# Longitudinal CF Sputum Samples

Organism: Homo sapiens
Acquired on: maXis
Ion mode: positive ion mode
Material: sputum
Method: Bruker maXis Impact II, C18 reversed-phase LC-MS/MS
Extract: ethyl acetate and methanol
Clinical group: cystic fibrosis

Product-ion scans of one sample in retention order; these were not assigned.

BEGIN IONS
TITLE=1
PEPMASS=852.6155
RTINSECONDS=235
852.6198 100
844.1271 67
843.6189 62
843.8719 37
803.8311 31
843.1472 29
850.1172 29
808.0104 25
677.9947 24
843.9384 23
818.8234 22
849.8564 22
850.3002 22
843.3805 21
END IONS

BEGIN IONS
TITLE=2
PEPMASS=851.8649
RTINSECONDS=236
851.8642 100
843.8879 82
843.1304 57
843.3747 39
844.3599 36
793.4417 34
844.6116 34
229.1559 29
850.0455 28
219.0946 27
501.2420 26
745.5380 26
849.4743 25
848.1309 24
END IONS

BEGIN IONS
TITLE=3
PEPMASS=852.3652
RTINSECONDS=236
852.3701 100
843.8912 36
850.3833 30
843.3708 19
809.0026 18
843.6226 18
841.4047 16
843.1115 15
844.1375 14
815.5541 13
828.9542 12
831.3272 12
705.4019 12
846.6664 12
END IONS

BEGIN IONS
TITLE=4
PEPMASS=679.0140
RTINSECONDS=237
679.0101 100
263.1402 51
675.3039 37
669.6951 21
120.0804 19
675.8932 19
159.0947 15
264.1405 14
136.0754 14
130.0678 14
675.4977 13
674.9080 13
323.1663 12
662.6855 11
END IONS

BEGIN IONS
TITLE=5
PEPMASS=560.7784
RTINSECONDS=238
380.1477 100
223.1071 82
251.1037 71
398.1699 68
287.1363 48
231.1672 36
132.0998 27
497.2321 22
493.2271 22
166.0857 20
120.0827 18
511.2480 18
229.1525 17
136.0731 17
END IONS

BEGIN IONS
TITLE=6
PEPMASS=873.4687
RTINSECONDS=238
279.1334 100
407.1878 16
458.2321 15
244.1294 12
835.4302 10
870.8709 9
871.8867 9
280.1391 9
780.4177 7
857.5894 7
641.3290 6
626.9999 6
869.8699 5
389.1804 5
END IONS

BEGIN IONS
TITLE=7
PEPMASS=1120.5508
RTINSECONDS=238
1120.5438 100
628.3312 58
890.3849 19
989.4580 18
629.3354 16
870.4633 12
990.4675 12
497.2338 8
742.4366 7
380.1432 7
316.1225 6
891.3886 6
630.3398 6
762.3162 6
END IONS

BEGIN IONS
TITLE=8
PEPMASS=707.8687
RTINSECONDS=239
707.8663 100
415.2503 78
640.3230 46
583.7772 43
649.8307 33
231.1698 26
416.2597 26
562.3230 24
649.3326 23
549.2689 21
640.8243 20
592.7789 19
500.7453 18
698.8568 18
END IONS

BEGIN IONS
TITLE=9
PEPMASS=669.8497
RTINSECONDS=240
263.1388 100
585.3032 16
313.1531 14
264.1368 13
120.0805 12
323.1685 10
669.8400 7
539.2403 7
667.3535 6
101.0719 6
132.1072 6
562.3113 5
477.5833 5
166.0978 5
END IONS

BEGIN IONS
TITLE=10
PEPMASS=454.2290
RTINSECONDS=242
230.0762 100
132.1008 34
343.1583 31
86.0983 30
229.1558 22
159.0946 22
227.1744 21
344.1653 18
315.1570 17
255.1346 16
356.1627 16
113.0731 15
217.0399 15
427.1768 13
END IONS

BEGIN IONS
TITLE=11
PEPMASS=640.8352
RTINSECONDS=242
263.1385 100
585.3080 20
264.1411 17
625.3301 15
229.1606 15
413.2441 12
360.1740 9
211.1419 9
323.1626 9
586.3073 8
508.7614 8
123.0811 7
560.7754 7
311.6891 7
END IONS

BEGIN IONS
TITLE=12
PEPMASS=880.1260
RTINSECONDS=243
279.1339 100
872.4542 30
873.1130 26
865.3508 23
280.1410 22
880.1140 16
458.2373 16
874.4584 13
878.1042 12
701.7012 12
872.7849 12
877.9500 12
800.2823 12
423.7215 11
END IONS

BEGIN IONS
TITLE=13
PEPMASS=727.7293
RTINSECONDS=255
187.1442 100
215.1386 55
727.7344 16
188.1468 8
563.2734 6
330.1649 6
120.0813 5
332.1260 5
233.1480 5
216.1414 5
725.6534 4
462.2338 4
86.0998 4
573.2609 4
END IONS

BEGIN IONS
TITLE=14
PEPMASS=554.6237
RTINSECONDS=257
276.1339 100
165.1035 56
389.2144 26
230.0756 22
120.0812 19
277.1399 16
166.0907 12
390.2124 10
229.1536 10
279.1694 8
517.3124 7
213.1613 7
445.7045 7
298.1581 7
END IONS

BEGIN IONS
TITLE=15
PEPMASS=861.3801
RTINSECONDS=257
861.3750 100
857.3137 25
715.0505 21
858.6105 20
725.8808 19
169.1454 19
785.4532 19
780.3797 19
455.1387 18
857.1653 18
828.4961 17
817.6481 17
739.1500 17
216.1380 16
END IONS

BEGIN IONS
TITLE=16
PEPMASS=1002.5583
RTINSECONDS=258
1002.5619 100
782.4134 56
800.4298 38
373.1868 36
913.5187 31
783.4221 25
801.4377 22
687.3407 18
669.3510 17
517.2950 17
601.3167 16
428.2446 15
543.2817 14
914.5079 13
END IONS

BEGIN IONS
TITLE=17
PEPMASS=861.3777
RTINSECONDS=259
691.3666 100
691.8773 90
845.5142 88
856.5253 83
764.7169 76
772.9688 72
845.1620 70
295.1676 69
575.2574 68
817.3918 65
857.8849 65
859.4511 65
505.2548 65
859.0117 62
END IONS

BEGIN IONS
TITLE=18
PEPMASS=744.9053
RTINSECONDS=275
742.8611 100
743.3675 61
333.1212 33
742.7504 24
742.5581 24
246.0918 24
742.9559 19
734.8429 18
564.3148 18
677.3978 16
733.8530 15
463.1879 14
462.1806 13
668.8074 11
END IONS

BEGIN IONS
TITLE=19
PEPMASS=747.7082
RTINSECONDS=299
747.7104 100
246.0896 54
462.1781 25
741.7048 20
104.0549 19
333.1229 18
229.0611 18
742.0334 17
435.1699 16
315.1112 13
660.8632 12
201.0724 12
334.1232 12
463.1763 11
END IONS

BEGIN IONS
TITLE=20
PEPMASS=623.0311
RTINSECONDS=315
623.0364 100
540.0013 94
477.9941 78
393.9731 68
541.0467 48
475.9849 35
136.0781 33
331.9716 32
600.8849 25
373.9685 24
224.8789 24
234.1385 24
601.8484 24
185.1407 23
END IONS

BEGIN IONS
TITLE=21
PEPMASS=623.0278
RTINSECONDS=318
540.0033 100
477.9908 61
558.0072 55
419.9568 42
142.9357 38
584.9585 37
274.9284 35
558.2310 32
457.2359 32
306.9965 31
393.9682 31
267.0692 29
441.1783 28
131.0181 27
END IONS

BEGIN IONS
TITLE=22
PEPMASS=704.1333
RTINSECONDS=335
184.0725 100
606.0811 13
81.0743 11
554.2492 10
526.8627 10
592.6121 10
594.3401 9
398.9840 8
599.0665 8
565.3239 7
627.3807 7
472.9609 7
500.8652 7
574.6059 7
END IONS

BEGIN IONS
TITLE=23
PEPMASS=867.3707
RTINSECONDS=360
453.1659 100
454.1657 23
455.1706 17
187.1416 10
604.5377 5
438.1972 5
437.1883 5
605.5689 4
606.5521 4
230.1505 4
457.2135 4
110.0720 3
227.1031 3
716.9074 3
END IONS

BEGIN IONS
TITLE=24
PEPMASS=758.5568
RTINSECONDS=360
184.0725 100
437.1898 24
741.5104 13
284.1599 11
325.6932 9
199.1335 9
438.2008 8
316.2555 8
577.5286 7
413.1352 7
440.3481 7
628.3336 6
245.1377 6
619.5312 6
END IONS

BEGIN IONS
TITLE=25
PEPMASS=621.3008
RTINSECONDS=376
455.9893 100
437.1933 79
361.2791 77
136.0742 75
477.9808 68
337.1091 68
107.0917 65
414.0162 62
203.1754 61
341.0170 61
217.1474 59
184.0972 55
466.9327 54
307.2196 52
END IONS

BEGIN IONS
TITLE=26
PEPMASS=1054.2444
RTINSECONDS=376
358.1718 100
359.1736 36
960.3748 9
341.1323 8
811.3519 8
1050.3262 7
985.6154 6
586.3624 6
361.1770 6
733.5422 6
926.2376 6
526.2755 6
950.7859 6
299.1253 6
END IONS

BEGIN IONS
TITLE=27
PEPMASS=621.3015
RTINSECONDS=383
539.9987 100
123.0162 52
98.0599 48
191.1091 48
132.0786 44
454.1985 43
416.9996 43
522.2531 42
476.2002 41
617.1850 41
618.1777 41
482.1554 40
357.0258 39
233.0958 36
END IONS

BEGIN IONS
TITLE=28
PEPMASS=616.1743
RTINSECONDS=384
616.1724 100
557.1624 34
264.2668 13
614.1697 11
558.1624 10
138.0523 7
544.1389 6
500.0054 6
184.0750 6
285.1606 5
465.7764 5
383.2938 5
555.1500 5
384.0846 5
END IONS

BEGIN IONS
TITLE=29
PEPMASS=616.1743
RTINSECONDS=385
616.1735 100
557.1633 29
264.2679 17
614.1866 13
498.1560 8
543.1512 6
561.5139 5
271.8918 5
294.2788 5
121.1052 5
482.9576 5
294.1926 5
558.2246 5
301.0259 4
END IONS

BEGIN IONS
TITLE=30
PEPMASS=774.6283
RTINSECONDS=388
184.0750 100
483.2741 10
659.7884 10
167.1035 10
591.6149 10
774.6345 9
269.0630 9
117.0952 8
644.8307 8
332.6810 8
589.5052 8
731.0328 8
110.0722 8
629.9283 7
END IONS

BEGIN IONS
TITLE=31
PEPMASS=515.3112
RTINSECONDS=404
459.2468 100
104.1098 46
478.3347 16
460.2480 12
485.7853 8
313.2723 5
129.0621 5
184.0727 4
453.2047 3
86.0969 3
459.3693 3
496.3307 3
344.6583 3
146.9818 3
END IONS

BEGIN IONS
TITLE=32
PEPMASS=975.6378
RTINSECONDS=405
496.3357 100
497.3476 17
339.2949 16
630.6200 13
631.6277 12
518.3229 10
164.0809 8
264.2657 7
761.7890 6
612.6013 6
749.3785 5
945.8295 5
755.1161 5
849.9322 5
END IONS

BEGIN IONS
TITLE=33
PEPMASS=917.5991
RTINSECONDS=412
482.3586 100
480.3050 25
483.3607 24
438.2961 17
339.2868 13
482.2584 12
104.1076 11
439.2956 8
481.3067 4
544.3367 4
267.2927 3
462.2922 3
284.2931 3
484.4223 3
END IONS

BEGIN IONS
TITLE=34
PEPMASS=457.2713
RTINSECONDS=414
417.2343 100
399.2309 16
176.9962 10
149.1561 10
252.0944 10
337.2681 10
414.2421 10
418.2440 10
248.0729 9
334.1227 9
451.2010 9
130.0540 8
137.0628 8
266.2856 8
END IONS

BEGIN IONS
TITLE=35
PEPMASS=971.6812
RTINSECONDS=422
508.3749 100
630.6221 45
509.3763 34
508.2745 33
506.3422 17
264.2656 16
510.3570 14
507.3238 12
464.3082 10
497.3085 9
620.5925 9
417.2563 8
613.6257 8
844.6649 7
END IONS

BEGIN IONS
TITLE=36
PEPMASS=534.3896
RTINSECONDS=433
184.0736 100
104.1090 100
534.3871 61
125.0016 22
473.2459 14
104.1347 10
167.9800 9
474.2535 6
97.0638 6
86.1006 6
105.0695 5
166.0617 5
264.2613 5
210.0466 5
END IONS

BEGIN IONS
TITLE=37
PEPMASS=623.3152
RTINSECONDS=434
623.3127 100
341.3049 62
283.0178 48
443.2515 43
461.2677 29
265.0081 28
177.0020 12
357.0482 11
540.0156 9
343.3086 8
203.0536 8
444.2521 7
342.2969 6
478.0259 6
END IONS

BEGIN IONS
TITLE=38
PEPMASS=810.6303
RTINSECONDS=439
184.0739 100
207.9985 21
627.5364 11
337.2753 11
339.2908 10
629.5495 6
185.0772 5
203.1783 5
326.0075 4
605.5483 4
474.3679 4
340.2872 4
606.5499 4
808.6029 4
END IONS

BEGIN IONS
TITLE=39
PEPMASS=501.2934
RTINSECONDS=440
461.2622 100
341.3075 14
443.2545 10
495.2374 9
462.2772 7
477.2217 6
120.9675 4
194.9986 3
461.3426 2
253.1055 2
END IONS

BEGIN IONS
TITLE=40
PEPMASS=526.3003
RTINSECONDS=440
184.0742 100
465.2324 30
104.1095 16
341.3123 12
167.9855 10
105.1144 9
342.3116 7
524.3732 7
466.2427 6
277.1682 5
168.1126 5
98.9826 5
295.1470 5
354.3146 5
END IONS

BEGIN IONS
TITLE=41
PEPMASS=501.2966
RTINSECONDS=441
461.2648 100
462.2622 13
443.2453 12
341.3031 9
164.0130 6
337.2028 5
444.7464 4
203.1783 4
269.2271 3
371.1665 3
145.9919 3
170.0843 3
123.0491 3
223.2059 3
END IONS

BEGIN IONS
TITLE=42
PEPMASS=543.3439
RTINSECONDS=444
487.2792 100
104.1089 34
242.2916 9
506.3528 9
123.1641 9
341.3074 9
543.3503 8
235.0562 7
348.1954 6
216.1091 6
488.2838 6
324.1569 6
133.0891 6
524.3736 6
END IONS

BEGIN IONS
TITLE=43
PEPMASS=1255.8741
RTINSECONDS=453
466.3285 100
605.5486 27
467.3305 25
606.5481 22
790.5609 17
468.3347 10
603.5370 8
791.5671 6
1255.8680 6
607.5524 6
510.4082 5
788.5285 5
604.5361 5
489.3111 4
END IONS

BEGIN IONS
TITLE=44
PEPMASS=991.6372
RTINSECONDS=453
466.3260 100
467.3254 20
525.3648 11
488.3086 11
312.3222 10
366.1332 8
524.3804 8
526.3073 7
422.2719 7
167.0345 6
464.7880 6
396.3154 6
392.2926 6
184.0694 6
END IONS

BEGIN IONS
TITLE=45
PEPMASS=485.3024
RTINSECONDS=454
445.2682 100
176.9912 12
427.2518 6
195.0025 5
365.3001 4
104.1168 4
341.2985 3
448.2458 3
224.0636 3
217.0683 3
294.3118 3
120.9675 3
297.1958 3
445.3491 3
END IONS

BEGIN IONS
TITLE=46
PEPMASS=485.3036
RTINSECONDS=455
445.2685 100
341.3015 24
446.2719 12
205.1831 12
176.9910 12
111.1206 10
165.0900 9
445.5026 9
476.2419 8
342.3126 8
427.2681 7
124.0826 7
343.3064 7
480.2404 7
END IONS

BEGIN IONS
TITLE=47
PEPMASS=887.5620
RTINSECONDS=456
629.5453 100
630.5497 41
184.0729 37
283.0171 33
627.5337 27
631.5542 14
341.3100 13
885.5583 13
341.3412 11
528.8043 10
606.5453 9
725.1891 9
742.4790 9
342.3017 8
END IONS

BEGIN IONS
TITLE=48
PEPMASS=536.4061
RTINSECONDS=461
104.1081 100
184.0733 97
536.4045 78
125.0005 28
475.2611 6
462.2565 6
105.1103 5
192.0779 5
402.2283 5
104.1317 5
277.1012 4
306.2578 4
341.3104 4
97.1036 3
END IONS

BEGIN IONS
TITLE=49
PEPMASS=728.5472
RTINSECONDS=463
184.0728 100
339.2879 86
392.2869 14
340.2898 10
542.4851 8
265.2503 6
667.4857 6
589.5484 6
307.2948 5
165.1652 5
362.2776 4
155.0111 4
591.5593 4
135.1174 4
END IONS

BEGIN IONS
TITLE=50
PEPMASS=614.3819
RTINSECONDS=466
264.2694 100
204.0870 58
138.0569 54
520.5067 52
168.0666 46
186.0730 26
502.4958 20
265.2697 19
366.1442 19
521.5116 13
144.0700 9
169.0685 9
283.2803 9
271.1548 7
END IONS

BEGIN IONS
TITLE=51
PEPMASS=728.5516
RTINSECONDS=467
184.0737 100
339.2876 61
392.2918 17
340.2918 16
307.2941 10
146.9813 6
265.2505 6
124.9993 5
294.3204 5
337.2749 5
590.5625 4
589.5515 4
542.4962 4
393.2904 4
END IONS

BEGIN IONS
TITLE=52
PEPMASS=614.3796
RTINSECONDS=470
264.2679 100
168.0648 79
138.0555 78
520.5059 67
204.0862 55
521.5159 30
502.5009 25
186.0751 18
503.4935 16
204.1129 15
252.2698 15
366.1371 14
265.2768 13
505.5217 13
END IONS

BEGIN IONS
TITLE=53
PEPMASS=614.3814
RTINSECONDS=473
264.2684 100
138.0562 77
520.5037 62
204.0874 51
186.0760 36
168.0633 32
126.0587 28
366.1390 27
282.2851 17
521.4999 16
169.0690 15
504.5269 13
97.0292 10
611.4138 10
END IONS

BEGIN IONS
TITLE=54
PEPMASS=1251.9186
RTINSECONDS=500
758.5629 100
759.5846 29
806.5742 14
184.0726 13
605.5696 12
754.5098 11
780.5192 11
495.3535 9
790.5501 9
725.5628 8
780.5544 8
599.2585 8
657.2471 8
185.0708 8
END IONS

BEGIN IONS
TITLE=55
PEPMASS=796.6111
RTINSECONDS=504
184.0737 100
796.6118 54
607.5564 38
794.5948 23
608.5568 17
793.5903 16
606.5670 14
792.5781 11
361.2743 10
185.0751 8
123.0442 7
366.1373 7
725.5444 7
125.0032 6
END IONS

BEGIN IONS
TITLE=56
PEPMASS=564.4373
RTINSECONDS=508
104.1090 100
184.0742 96
564.4374 58
125.0037 18
86.0973 12
105.1122 9
562.4290 7
282.2820 5
181.0279 4
166.0612 3
240.0948 3
87.0992 2
258.1451 2
104.1349 2
END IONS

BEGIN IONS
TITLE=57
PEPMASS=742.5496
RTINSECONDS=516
184.0746 100
605.5480 45
601.5164 17
265.2539 14
602.5203 10
185.0756 9
125.1345 8
606.5556 7
97.1029 6
341.3074 6
125.0957 6
339.2898 5
319.1125 5
366.0409 5
END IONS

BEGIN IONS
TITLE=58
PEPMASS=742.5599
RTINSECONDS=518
184.0748 100
605.5494 59
601.5164 29
603.5416 8
465.1602 5
339.2900 5
185.0754 5
265.2463 4
95.0908 4
277.1740 4
271.0795 4
249.2619 4
319.2827 4
168.0041 4
END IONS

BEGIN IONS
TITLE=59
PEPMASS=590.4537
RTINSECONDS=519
590.4517 100
184.0732 91
104.1078 73
125.0006 15
588.4439 11
588.5520 11
240.1024 10
181.0224 6
185.0725 4
81.0723 3
527.4077 3
587.5643 3
105.1096 3
155.0100 2
END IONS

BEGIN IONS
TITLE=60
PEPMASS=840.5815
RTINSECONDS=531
184.0725 100
339.2837 24
655.5660 24
696.6182 20
654.5451 16
208.0029 16
657.5618 15
653.5540 14
838.6345 12
508.3028 11
780.5662 11
119.0883 10
363.2851 8
578.5581 8
END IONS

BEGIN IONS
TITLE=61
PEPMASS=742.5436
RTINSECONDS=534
184.0742 100
601.5174 57
605.5488 26
602.5188 25
337.2760 10
605.4858 8
263.2386 6
603.5292 6
680.5004 6
146.9814 6
339.2901 6
245.2237 5
576.4920 5
381.2455 5
END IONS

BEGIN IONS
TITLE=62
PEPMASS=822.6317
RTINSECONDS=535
184.0738 100
763.5634 25
822.6342 14
764.5645 11
617.5906 7
146.9821 7
618.5904 6
639.5768 5
765.5770 4
185.0771 3
323.1575 3
217.1474 3
125.1323 3
819.6019 3
END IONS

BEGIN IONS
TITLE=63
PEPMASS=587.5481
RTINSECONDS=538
587.5483 100
184.0750 15
104.1075 14
195.1048 11
279.2874 9
331.2981 8
543.3455 8
225.1515 8
529.3348 8
423.3796 7
230.1376 7
123.0647 7
321.1999 7
325.1602 6
END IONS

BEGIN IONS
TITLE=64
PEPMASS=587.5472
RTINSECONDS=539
587.5463 100
119.0904 12
184.0755 11
264.2753 9
413.4113 9
98.9863 9
423.3916 9
404.2013 8
199.1459 8
214.0402 7
272.2498 7
125.0992 7
500.4966 6
337.1017 6
END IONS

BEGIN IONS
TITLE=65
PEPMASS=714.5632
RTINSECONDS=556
184.0743 100
575.5032 47
576.5050 17
703.5723 6
712.5338 5
704.5780 5
185.0804 4
666.4870 4
653.4553 3
337.2874 3
577.5022 3
714.5659 3
704.5221 2
265.1878 2
END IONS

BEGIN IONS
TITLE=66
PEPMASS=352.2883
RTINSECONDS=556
184.0740 100
264.2684 79
125.0010 22
265.2686 21
264.3138 10
82.0680 9
86.0989 9
98.9876 8
256.2529 7
149.1349 6
223.2236 6
202.1039 6
211.0928 6
223.0836 6
END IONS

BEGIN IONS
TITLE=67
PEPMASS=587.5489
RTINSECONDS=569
587.5456 100
104.1081 12
585.4301 9
529.3641 8
163.1156 7
122.0337 6
184.0778 6
213.1112 6
119.0881 6
221.0850 5
585.5092 4
176.9664 4
END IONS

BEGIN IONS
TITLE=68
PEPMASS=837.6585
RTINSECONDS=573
184.0735 100
835.6772 20
361.2747 18
185.0770 14
653.5993 10
781.5231 10
653.5590 9
362.2777 8
834.5934 7
695.6409 7
337.2629 6
779.5393 6
184.1075 6
776.5843 6
END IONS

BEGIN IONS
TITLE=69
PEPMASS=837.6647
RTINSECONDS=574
184.0739 100
776.5883 19
835.6711 19
695.6357 17
361.2806 15
652.5922 15
650.5156 10
655.5699 10
834.5876 9
337.2730 9
362.2782 9
474.3675 8
694.6148 7
834.6376 7
END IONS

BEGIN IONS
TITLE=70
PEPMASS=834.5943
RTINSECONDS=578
492.4756 100
184.0742 87
264.2680 50
493.4780 34
236.2371 27
816.5819 25
832.5803 22
474.4685 21
649.5147 12
817.5912 12
265.2696 12
282.2798 12
361.2692 12
475.4688 11
END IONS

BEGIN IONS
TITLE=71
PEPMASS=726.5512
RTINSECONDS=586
361.2742 100
339.2891 46
542.4897 39
666.4817 37
184.0739 32
362.2787 26
364.2618 20
279.2693 14
203.1793 14
543.4909 13
583.5062 11
269.2257 11
365.2646 10
146.9827 9
END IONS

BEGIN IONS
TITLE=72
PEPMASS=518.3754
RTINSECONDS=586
361.1925 100
305.1284 35
417.2518 32
362.1949 17
249.0695 12
184.0764 10
473.3174 8
250.0725 6
306.1327 6
499.3631 4
147.1247 3
225.1094 3
418.2596 3
486.2452 3
END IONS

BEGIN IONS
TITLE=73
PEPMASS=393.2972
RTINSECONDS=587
149.0259 100
150.0280 16
167.0363 15
333.1891 10
99.0450 8
297.3442 8
149.0658 8
122.1026 8
168.0359 7
391.2014 6
167.1135 6
310.2277 6
193.0831 6
213.9699 6
END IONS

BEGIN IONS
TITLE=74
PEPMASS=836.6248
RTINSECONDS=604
184.0742 100
361.2744 14
836.6179 13
362.2769 8
776.5906 6
777.5988 4
695.6376 4
834.5963 4
185.0755 3
834.6368 3
832.5961 3
653.6094 3
652.5980 3
86.0985 3
END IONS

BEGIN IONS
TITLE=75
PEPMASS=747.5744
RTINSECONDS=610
184.0736 100
185.0750 11
361.2712 10
605.5496 6
END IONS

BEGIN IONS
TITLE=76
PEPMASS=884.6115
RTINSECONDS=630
884.6094 100
184.0724 9
701.5368 4
283.2573 3
881.7311 3
195.1024 3
741.3005 3
139.0367 3
322.1339 3
311.0269 3
617.3494 3
601.5333 3
753.4636 3
881.5273 3
END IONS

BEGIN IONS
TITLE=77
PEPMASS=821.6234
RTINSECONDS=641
184.0736 100
763.5661 11
821.6208 7
764.5569 5
86.0968 5
818.6053 4
162.9561 4
394.0177 3
186.0790 3
758.5203 3
816.6062 3
162.1005 3
376.3262 2
819.6006 2
END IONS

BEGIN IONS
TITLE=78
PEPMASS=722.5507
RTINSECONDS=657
722.5539 100
184.0741 41
185.0770 8
679.4670 7
164.0091 5
337.2797 5
361.2711 4
585.5258 4
719.5664 3
279.2714 3
664.4716 2
666.4758 2
680.4699 2
97.0675 2
END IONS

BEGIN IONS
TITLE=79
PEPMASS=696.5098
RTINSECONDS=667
337.2727 100
184.0771 20
559.5082 16
364.2609 14
694.5643 9
338.2734 8
231.1979 6
638.4524 6
266.2882 6
504.6157 5
185.1334 5
353.2100 5
514.4556 5
693.5646 5
END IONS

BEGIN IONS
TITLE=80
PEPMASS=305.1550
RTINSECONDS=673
305.1581 100
158.9776 32
113.0619 29
303.1369 29
97.0682 25
95.0651 23
135.1163 21
135.0438 20
137.1000 19
144.1086 19
105.0678 17
149.1362 17
91.0550 17
81.0342 17
END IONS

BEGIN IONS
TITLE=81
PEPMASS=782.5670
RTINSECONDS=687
184.0742 100
782.5631 66
723.4913 56
146.9831 44
599.5020 41
577.5182 23
600.5047 22
724.4972 22
780.5501 14
597.4897 13
721.4740 11
725.5076 10
722.4789 7
578.5217 7
END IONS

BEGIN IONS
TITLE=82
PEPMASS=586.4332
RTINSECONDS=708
474.3113 100
418.2464 52
530.3727 45
475.3116 25
137.0587 12
476.3226 10
531.3906 10
165.0589 9
125.0580 9
177.0812 9
166.0924 8
463.2798 8
343.3011 7
344.1308 7
END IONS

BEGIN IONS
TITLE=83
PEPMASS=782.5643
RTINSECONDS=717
184.0734 100
782.5644 74
146.9821 51
723.4920 49
780.5447 42
599.5015 35
724.4887 20
600.5052 17
577.5167 16
597.4847 16
598.4916 16
721.4769 16
722.4745 11
578.5205 9
END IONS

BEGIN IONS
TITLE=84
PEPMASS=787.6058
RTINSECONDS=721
184.0751 100
784.5804 13
146.9816 5
185.0803 4
787.6081 4
600.4984 4
783.5848 4
724.5013 3
605.5592 3
725.5056 3
731.5078 2
86.0997 2
785.5889 2
END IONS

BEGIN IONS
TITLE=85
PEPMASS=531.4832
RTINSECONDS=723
531.4834 100
283.2646 12
193.0832 6
111.1006 6
237.1546 5
121.1015 5
216.1197 5
471.3727 5
399.2804 5
441.1901 4
155.0727 4
133.0462 4
197.1330 4
277.1423 4
END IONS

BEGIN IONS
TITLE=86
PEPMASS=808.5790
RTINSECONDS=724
184.0733 100
808.5744 75
806.5556 68
146.9814 67
625.5167 54
623.4933 49
603.5328 48
626.5200 44
749.4984 38
747.4852 31
624.4999 19
750.5180 16
185.0823 15
207.9912 14
END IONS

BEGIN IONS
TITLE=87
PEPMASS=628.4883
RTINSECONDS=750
560.5018 100
561.5010 32
176.1206 11
271.1156 8
235.1283 8
137.0590 7
266.2126 7
250.2455 6
181.0411 6
562.5030 6
321.1702 6
586.5359 5
115.0755 5
365.1909 5
END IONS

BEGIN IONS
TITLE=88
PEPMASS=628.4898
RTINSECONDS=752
560.5015 100
561.5052 50
562.4982 16
157.0946 10
361.3163 9
163.1477 9
613.3814 9
137.0675 9
365.2047 8
87.0924 8
356.2839 8
241.2220 8
117.0731 7
251.1242 7
END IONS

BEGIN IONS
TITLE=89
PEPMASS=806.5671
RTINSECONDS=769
146.9828 100
806.5637 78
184.0744 76
623.5011 68
749.5117 55
625.5167 55
624.4980 48
747.4927 42
748.4861 29
601.5184 26
602.5214 19
750.5135 19
603.5356 18
604.5459 17
END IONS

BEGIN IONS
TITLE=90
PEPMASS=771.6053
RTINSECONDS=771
184.0757 100
185.0778 5
597.4865 3
767.6192 3
186.0700 3
697.4915 3
758.5551 3
715.5423 3
164.0038 2
279.2710 2
162.9581 2
85.1034 2
698.4913 2
768.5933 2
END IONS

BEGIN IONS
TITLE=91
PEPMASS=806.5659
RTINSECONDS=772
146.9830 100
184.0740 55
806.5643 52
625.5185 49
749.5104 36
623.5004 35
624.5010 30
747.4956 27
748.5043 21
626.5173 19
750.5050 14
601.5192 13
467.2617 10
603.5316 9
END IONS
